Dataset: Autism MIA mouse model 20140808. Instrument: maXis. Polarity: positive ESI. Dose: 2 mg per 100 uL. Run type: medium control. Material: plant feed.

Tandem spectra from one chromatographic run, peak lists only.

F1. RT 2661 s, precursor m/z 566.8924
- Intense [25-100%]: 226.9509
- Moderate [5-25%]: 135.1130 137.0620 158.9669 187.0932 195.0575 264.2212 294.9406 317.1160 362.9250 363.9280 364.9304 381.2414 417.3846 417.4246 430.9197 434.2641 461.1829 478.3567 497.3841 498.3943 499.3850 519.3733 521.2197 521.4059 532.8677 537.1876 563.3835 563.4451 564.3725 564.5977 565.1224 565.3120 565.3903 566.8873

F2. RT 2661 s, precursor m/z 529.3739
- Intense [25-100%]: 194.1946 222.9062 287.3537 295.0854 324.9954 371.1652 435.1972 435.4752 447.2121 525.8525 526.3259 527.3212 527.3323 527.4147 527.6785 529.3720
- Moderate [5-25%]: 107.0440 142.9475 271.0901 288.1229 327.2295 375.1957 393.2885 412.3323 431.1859 451.3732 457.7764 458.3851 461.1786 465.2066 465.2366 527.5414

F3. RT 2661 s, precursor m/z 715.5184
- Intense [25-100%]: 151.9673 162.9979 171.0064 179.7852 185.0827 222.9122 230.1383 265.9602 267.2430 282.2785 333.2147 351.2163 371.1660 372.1718 405.3188 411.5048 412.1667 423.7470 435.1764 441.1591 468.2832 505.2871 508.9329 511.3768 521.4559 532.7300 546.3632 547.8566 580.8618 614.4950 645.2892 686.4562 695.4591 711.9681 713.5248 715.5211

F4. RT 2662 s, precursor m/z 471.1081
- Intense [25-100%]: 122.0957 129.9838 149.8927 158.9902 172.1108 173.1220 230.0656 238.7930 265.9339 277.3045 294.9382 300.1186 318.1755 415.7475 431.2019 469.3861 469.4555 471.1091
- Moderate [5-25%]: 121.0103 158.9601 266.9631 285.8214 387.2216 399.2905 401.3359 414.2889 428.2786 468.2999 469.3439

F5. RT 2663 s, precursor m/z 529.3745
- Intense [25-100%]: 100.1277 111.0816 130.1561 137.0222 142.1210 188.8107 218.9180 226.9537 262.9098 266.8720 300.3183 325.2208 327.2290 343.8668 369.4002 373.1560 376.1859 395.0965 444.9136 461.3359 509.9107 526.3366 527.3207 527.4564 529.3690
- Moderate [5-25%]: 162.0873 318.1825 326.2151 483.3847 487.3239 491.5040 495.3610 496.3309 520.4699 526.2939

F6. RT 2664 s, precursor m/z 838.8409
- Intense [25-100%]: 146.9799 226.9516 274.1866 286.9938 304.9964 362.9349 371.1587 372.1616 403.3185 432.9339 440.1736 445.9840 454.2886 464.2026 498.8865 566.8770 572.3929 573.0117 585.3660 634.8726 652.5922 652.6553 653.6130 653.7380 654.4349 654.6334 655.6091 671.3334 702.2934 710.2590 808.5475 822.2007 834.6173 835.6623 836.5819 837.1877

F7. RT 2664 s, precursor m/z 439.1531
- Intense [25-100%]: 371.1633 372.1650 437.2299
- Moderate [5-25%]: 116.0517 123.1153 178.9538 243.0070 252.8904 265.9630 291.0332 295.1055 301.2090 304.9756 317.9413 323.1474 333.1924 364.1096 369.1404 371.2073 371.6706 371.8969 373.1584 373.2021 374.7637 376.0971 379.1738 399.2644 416.1774 428.0356 436.3424 437.2944 437.3401 439.1501
- Faint [0-5%]: 260.1469 372.2652

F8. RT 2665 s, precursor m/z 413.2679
- Intense [25-100%]: 371.1616 413.2666
- Moderate [5-25%]: 129.9860 156.9951 193.1314 212.2627 258.1937 266.0668 278.9696 292.8105 300.8843 313.3230 343.1296 347.1831 370.8926 372.1660 373.1599 389.1690 392.8542 392.9803 394.3536 411.3589 411.3952
- Faint [0-5%]: 308.2913

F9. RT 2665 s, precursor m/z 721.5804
- Intense [25-100%]: 226.9561 371.1637 685.4333 719.5316 721.5735
- Moderate [5-25%]: 158.9525 174.9377 201.0358 215.1645 244.1086 265.0156 265.9630 279.2753 283.0172 284.0184 321.2053 352.2079 353.1791 357.1674 369.3467 371.2413 383.2240 389.1690 396.2597 414.2361 456.7719 506.3196 544.3326 584.3895 653.4177 658.1239 717.8273 718.5487 718.8188 719.3525 719.4879

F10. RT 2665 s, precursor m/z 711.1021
- Intense [25-100%]: 81.9887 146.0578 158.9651 175.0376 205.1457 229.8303 242.1486 249.1908 253.1815 258.1617 259.1533 278.1795 283.8374 301.2083 309.2069 347.1461 366.2304 371.1666 372.1734 413.1398 446.5135 449.1314 457.2822 463.2132 507.1252 507.1882 511.3805 534.0475 568.4360 575.0227 575.1293 637.3602 641.5071 643.7078 648.5258 709.5237

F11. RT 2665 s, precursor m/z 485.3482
- Intense [25-100%]: 151.0271 205.9812 216.9391 265.9597 303.1375 324.2531 380.4645 386.2357 419.3849 443.2287 452.2983 482.2528 482.3533 482.8033 483.2515 483.2858 483.3366 483.3787 483.8352 485.3474
- Moderate [5-25%]: 251.1790 385.0952 428.2126 436.0018 443.9409 483.1748 483.2697

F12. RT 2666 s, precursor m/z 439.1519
- Intense [25-100%]: 371.1613 372.1678 439.1568
- Moderate [5-25%]: 129.9885 137.0224 153.0038 182.1021 202.1318 229.2190 238.9471 243.0071 287.0369 371.0963 371.2049 372.3426 372.8071 373.1578 391.1655 394.8601 399.1917 399.2394 404.1905 407.2713 424.2057 437.2312 437.2951 437.3259
- Faint [0-5%]: 172.1136 286.9291

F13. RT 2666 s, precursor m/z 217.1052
- Intense [25-100%]: 217.1075
- Moderate [5-25%]: 48.6297 151.9747
- Faint [0-5%]: 185.3209

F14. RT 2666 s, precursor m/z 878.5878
- Intense [25-100%]: 171.0975 184.0721 203.1001 217.1024 217.2677 226.9481 235.1560 239.2454 263.1845 265.9667 283.0171 316.3338 317.2188 348.2259 362.0713 371.1577 391.3347 404.9466 415.2454 473.0903 504.3443 580.7805 605.5518 622.8182 655.6324 693.9757 711.0981 739.6268 751.5209 752.5648 753.5500 810.6109 874.7903 875.5385 876.6266 878.5897

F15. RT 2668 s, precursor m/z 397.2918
- Intense [25-100%]: 397.2928
- Moderate [5-25%]: 134.0998 181.1851 184.0772 198.1557 225.0163 264.2758 265.2694 277.3343 299.1889 300.1633 301.2118 310.1941 311.1511 315.2024 324.2711 328.2301 354.1779 354.2191 355.0169 357.1487 368.1972 379.3164 380.3017 380.3405 392.8701 394.1484 394.3556 395.1820 395.1924 395.3571
- Faint [0-5%]: 352.3611 394.7607 395.0255

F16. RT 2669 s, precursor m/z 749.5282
- Intense [25-100%]: 140.9639 181.1583 254.9664 267.1743 323.1689 324.0276 346.7313 350.0129 353.2129 369.7522 371.1544 373.1485 377.1588 385.2554 423.3289 424.3417 430.7848 439.1515 466.9579 474.9445 476.2660 482.4015 550.4240 577.3623 611.8220 643.8341 663.4977 664.4561 675.4420 681.4982 685.4399 717.9608 745.5779 745.6802 746.4135 746.6091

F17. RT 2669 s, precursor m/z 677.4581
- Intense [25-100%]: 121.0606 267.1288 312.2115 371.1653 372.9794 377.2592 495.2682 565.4101 577.1186 609.2670 659.0735 677.4554
- Moderate [5-25%]: 103.0768 158.9701 177.1095 226.9659 256.9425 322.8687 328.2120 354.0245 372.1643 439.1598 446.2405 507.1301 517.6923 543.3912 552.3108 614.5210 633.3347 633.5776 642.4924 642.9310 645.7584 655.3513 666.9758 674.1555

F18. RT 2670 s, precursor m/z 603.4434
- Intense [25-100%]: 112.1112 192.1681 601.4728 603.4370
- Moderate [5-25%]: 109.1012 111.0900 158.9602 195.2269 228.9960 261.2614 265.9600 266.1643 283.0942 351.2906 371.1917 372.1580 427.2216 431.8631 435.2674 469.9191 519.9578 521.2920 523.3329 561.4211 563.3848 564.4081 565.3725 571.4849 591.4309 599.2051 600.3060 600.3693 600.4278 600.5496 601.4077 601.5234

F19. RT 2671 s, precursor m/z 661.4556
- Intense [25-100%]: 117.0890 136.1135 173.1535 176.0655 226.9569 235.1344 247.8270 265.9794 289.0992 293.1954 309.2701 319.2480 372.1607 388.3144 421.2650 437.4319 446.8459 459.2581 507.3409 514.0334 521.2557 523.1055 523.2927 579.3188 593.3672 597.1740 603.5119 607.3977 625.9237 657.9119 658.4686 658.6194 659.2168 659.3950 659.4517 661.4561

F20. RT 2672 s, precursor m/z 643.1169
- Intense [25-100%]: 137.0129 165.0993 203.0629 252.2803 289.9349 349.1873 354.3688 369.3506 371.1621 372.1721 373.1599 375.1913 383.3097 393.3156 409.2518 439.1541 475.2637 496.3310 507.1309 509.1341 516.3535 542.4595 575.3743 575.5189 576.1155 579.3358 579.3903 580.3337 583.4043 619.7582 620.0604 639.4357 640.3212 640.5880 640.9756 641.4398

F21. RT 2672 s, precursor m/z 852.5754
- Intense [25-100%]: 146.9799 151.1102 160.9675 215.9792 223.1049 226.9717 261.1101 281.1064 283.0305 339.8988 358.2244 372.1638 373.1637 383.2668 420.8607 440.1439 489.3221 511.0972 577.3525 594.1375 599.5017 649.4740 668.5072 684.7887 719.3629 726.5236 729.5020 753.6961 780.5171 784.5676 787.2328 787.9026 795.5417 795.6988 796.7146 822.4346

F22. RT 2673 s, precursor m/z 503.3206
- Intense [25-100%]: 139.0318 156.1440 371.1648 439.1483 501.3366 503.3249
- Moderate [5-25%]: 95.0859 188.0217 226.9477 253.2131 268.2058 275.0667 351.2456 367.0797 367.2169 371.2643 372.1580 397.2660 397.9600 419.3360 431.8008 437.1820 437.2320 439.1971 440.1439 466.2961 483.3453 500.4010 501.2972 501.4144 501.4505 501.4977

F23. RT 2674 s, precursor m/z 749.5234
- Intense [25-100%]: 109.1053 118.1264 165.1683 191.1244 195.1378 208.0760 209.1159 226.9597 237.1637 272.0500 319.2193 333.1307 347.7244 371.1531 374.2403 426.2639 434.2302 467.3361 507.3987 547.3623 550.3165 570.0162 575.4234 577.5103 641.6807 661.4907 671.9106 683.3685 686.3457 716.4744 716.9696 731.4909 741.6227 746.5132 747.3679 749.5193

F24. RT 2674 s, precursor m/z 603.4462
- Intense [25-100%]: 128.9586 129.9861 145.1028 158.9602 179.0018 180.0091 197.0123 219.1183 229.0056 269.0144 271.8305 283.1076 315.2272 319.6924 329.1858 331.1771 371.1693 401.9446 415.2287 429.8731 439.1516 443.2039 508.3673 515.8297 525.8384 532.1099 533.4918 538.9219 599.5264 600.4326 600.4936 600.7689 601.4077 601.4681 601.4832

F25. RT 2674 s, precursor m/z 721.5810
- Intense [25-100%]: 283.0161 371.1600 685.4373 719.3378
- Moderate [5-25%]: 111.0083 158.1237 226.9748 258.8238 259.1535 273.1766 275.0273 283.0474 316.0010 323.1941 373.1543 381.1557 397.2662 411.7586 430.2732 433.3109 446.8983 457.9505 464.3658 498.0210 517.2491 518.3806 569.3520 577.5298 632.0692 650.3966 662.7911 686.4280 717.4805 719.5229 719.5649 721.5728

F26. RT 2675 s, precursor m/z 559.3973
- Intense [25-100%]: 147.1175 189.0132 217.1414 222.1168 253.0772 285.1325 308.9153 354.8971 403.2229 403.2988 417.9974 423.8899 426.1492 466.8550 472.7654 473.3364 480.1458 490.9225 496.1585 512.8842 513.3798 517.2491 519.4000 556.3663 556.4695 557.0844 557.1970 557.3514 557.3651 557.3833 557.4441 557.5007 557.7935

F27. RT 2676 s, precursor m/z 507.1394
- Intense [25-100%]: 371.1620 372.1685 372.2543 439.1506 504.3236 505.2558
- Moderate [5-25%]: 116.0583 130.9153 275.2585 290.1013 322.8548 339.2945 345.4108 354.8900 364.9190 373.1528 389.1736 391.2126 419.3000 421.1593 437.2576 438.2397 438.3813 439.2521 440.1595 440.9461 441.1341 442.2167 469.3771 476.5705 491.2535 491.3443 491.4916 503.8083 505.3293 505.4436

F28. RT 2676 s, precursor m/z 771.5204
- Intense [25-100%]: 109.0639 115.0769 143.1022 184.0687 195.0012 195.9029 197.0097 225.1389 226.9505 267.2722 283.0142 291.8520 391.3542 404.1064 430.9186 442.7773 456.2840 479.0921 498.8922 505.2827 505.4257 508.2601 512.3578 517.3401 542.4326 568.4464 588.1516 596.4385 656.1824 660.7963 677.9574 725.5654 761.3996 768.5657 769.5601 771.5129

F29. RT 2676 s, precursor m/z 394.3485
- Intense [25-100%]: 134.1000 392.1849 392.3228 394.3489
- Moderate [5-25%]: 150.1243 184.0694 191.0670 308.2394 313.1686 323.2659 326.2121 331.2281 376.3215 379.3177 391.2401

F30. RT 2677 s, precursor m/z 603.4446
- Intense [25-100%]: 193.1648 265.9633 601.4747 603.4479
- Moderate [5-25%]: 129.9930 151.1104 166.1284 191.0284 198.0075 201.0896 205.1972 226.9450 235.0960 273.1834 315.1214 335.1599 350.1658 362.9182 375.0261 387.2179 393.3515 398.0716 401.9261 415.1722 416.2428 425.2672 431.3096 461.3122 462.2768 464.2074 469.9286 484.3216 550.6672 583.4242 601.3128 601.4208

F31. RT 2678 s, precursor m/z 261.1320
- Intense [25-100%]: 261.1301
- Moderate [5-25%]: 119.0883 156.0945 163.1477 189.8756 219.1714 221.2113 233.1077 233.9679 234.1291 247.1325 248.1216

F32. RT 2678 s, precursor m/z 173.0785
- Intense [25-100%]: 131.9619 134.0953 145.0838 148.9791 150.9727 157.0203 157.1075 158.9753 160.1008 171.1052 173.0768
- Moderate [5-25%]: 118.0622

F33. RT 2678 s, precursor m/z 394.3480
- Intense [25-100%]: 120.9841 149.0296 167.0577 184.0757 249.0812 321.3162 322.2581 323.7344 325.2036 326.9560 343.6681 371.2877 379.3224 391.2793 391.3147 392.3226 394.3461
- Moderate [5-25%]: 144.8395 155.0847 167.0295 231.2227 264.2728 334.2465

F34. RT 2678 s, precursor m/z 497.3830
- Intense [25-100%]: 122.0958 137.0014 158.9644 175.0825 226.9525 309.1687 475.3996 497.3781
- Moderate [5-25%]: 90.9827 122.0233 128.1445 171.0141 172.1108 203.1311 204.0846 243.0906 270.3177 274.0288 283.1445 285.2737 294.9407 322.8760 329.1750 337.2494 362.9210 399.2708 400.1615 400.2610 405.2384 428.3035 429.1313 430.9172 453.3738 461.8064 473.6958 495.3260

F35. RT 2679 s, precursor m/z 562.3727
- Intense [25-100%]: 497.3858 559.4124 560.3912 562.3693
- Moderate [5-25%]: 145.0861 173.0829 189.1664 226.9523 240.9124 249.0999 294.9452 301.2154 324.2033 337.2312 354.2643 362.9326 371.1726 386.1657 387.1317 392.9136 406.0115 417.3634 423.3046 429.1313 429.2878 430.9079 449.2878 453.3484 489.4210 493.2389 512.3214 512.8708 519.3881 548.0610 559.5059 560.5732

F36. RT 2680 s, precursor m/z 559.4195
- Intense [25-100%]: 128.9519 244.1649 358.1760 499.1539 557.2655 557.3663 557.4448 559.4141
- Moderate [5-25%]: 120.9645 198.9715 226.9420 237.8813 243.2242 260.1248 325.2034 328.1224 357.1454 370.9085 385.2285 420.8899 439.2562 480.6912 494.2425 503.3441 513.3667 517.4893 521.3923 526.3133 541.3907 556.3789 556.4513 556.4888 556.5264 557.3196

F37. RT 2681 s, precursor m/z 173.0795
- Intense [25-100%]: 128.0591 130.9631 145.0790 146.0821 148.9803 150.9711 152.9718 158.9779 159.0936 160.0986 160.9702 173.0811
- Moderate [5-25%]: 156.0796

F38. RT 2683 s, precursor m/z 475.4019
- Intense [25-100%]: 137.0086 258.1812 290.0809 371.1628 473.3536 475.3996
- Moderate [5-25%]: 118.9970 121.0125 122.0958 123.0140 153.0062 154.0067 157.0003 171.0119 172.9966 173.1169 188.0601 202.1232 207.1077 223.1170 235.1101 236.9955 258.9039 365.9378 372.1627 391.3029 433.2739 437.3406 454.3569 457.3781 459.2967 472.3496 473.1068 473.2860 473.3647 473.4157

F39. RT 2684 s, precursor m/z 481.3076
- Intense [25-100%]: 371.1568 479.3118 481.3027
- Moderate [5-25%]: 110.0778 132.9989 165.0892 191.0641 202.0836 227.0319 252.0469 359.2985 360.7930 372.1581 372.1902 374.7180 376.2750 399.1755 420.8163 437.3073 439.1351 445.2960 445.3296 448.4578 478.1651 478.1955 479.2574 479.3662

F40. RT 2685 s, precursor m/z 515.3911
- Intense [25-100%]: 226.9485 244.9299 474.4362 515.3899
- Moderate [5-25%]: 145.9522 177.1280 301.2227 321.1271 321.8154 351.1824 355.9883 371.1572 412.3117 413.2714 439.4268 447.9060 451.3981 478.2040 496.3889 499.3134 500.3139 510.0234 511.4483 512.3077 512.3798 513.3302 513.4120 513.4853
